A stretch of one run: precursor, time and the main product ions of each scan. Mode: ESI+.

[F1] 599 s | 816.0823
184.073 (100), 495.447 (7), 507.455 (14), 516.513 (10), 535.472 (11), 549.486 (31), 551.499 (7), 577.503 (11), 577.524 (12), 758.578 (23)

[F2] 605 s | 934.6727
575.487 (5), 612.503 (9), 613.526 (4), 625.498 (5), 849.686 (100), 852.699 (10), 876.703 (51), 916.798 (6), 926.705 (23), 926.746 (11)

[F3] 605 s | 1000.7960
122.082 (7), 285.172 (6), 625.465 (100), 806.555 (5), 918.689 (2), 940.696 (3), 1000.806 (60)

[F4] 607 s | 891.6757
575.499 (4), 576.505 (4), 578.516 (4), 580.538 (1), 591.500 (1), 603.527 (6), 604.535 (14), 874.744 (1), 875.708 (9), 891.674 (100)

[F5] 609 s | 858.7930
559.470 (28), 561.485 (100), 563.500 (39), 573.484 (28), 575.499 (14), 585.484 (29), 587.500 (20), 599.500 (67), 601.515 (21), 841.723 (41)

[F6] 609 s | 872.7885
550.488 (75), 551.492 (69), 573.479 (30), 574.488 (40), 575.494 (66), 576.504 (61), 577.508 (70), 598.488 (59), 599.492 (83), 855.730 (100)

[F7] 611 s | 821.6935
521.454 (30), 522.457 (50), 523.469 (52), 524.472 (79), 547.469 (65), 548.472 (100), 549.484 (34), 550.488 (61), 575.500 (46), 576.503 (89)

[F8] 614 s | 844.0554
521.451 (33), 523.472 (100), 537.490 (35), 544.557 (59), 545.458 (33), 549.489 (58), 571.469 (36), 577.523 (46), 785.582 (44), 827.698 (32)

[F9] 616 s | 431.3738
116.969 (15), 134.980 (3), 165.090 (2), 195.036 (73), 237.084 (100), 431.379 (25)

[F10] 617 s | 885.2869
563.500 (54), 564.502 (22), 580.823 (47), 581.833 (27), 587.496 (12), 611.498 (12), 612.888 (22), 866.824 (33), 867.744 (14), 885.286 (100)

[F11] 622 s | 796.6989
239.237 (2), 495.438 (5), 523.468 (100), 551.500 (66), 579.532 (3)

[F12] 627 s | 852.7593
551.493 (28), 552.498 (43), 553.502 (46), 554.511 (30), 555.514 (19), 576.503 (20), 577.504 (67), 578.511 (100), 579.514 (77), 580.526 (24)

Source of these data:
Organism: Homo sapiens
Method: positive mode QTOF
Material: fasted plasma
Clinical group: bipolar disorder (type I)
Title: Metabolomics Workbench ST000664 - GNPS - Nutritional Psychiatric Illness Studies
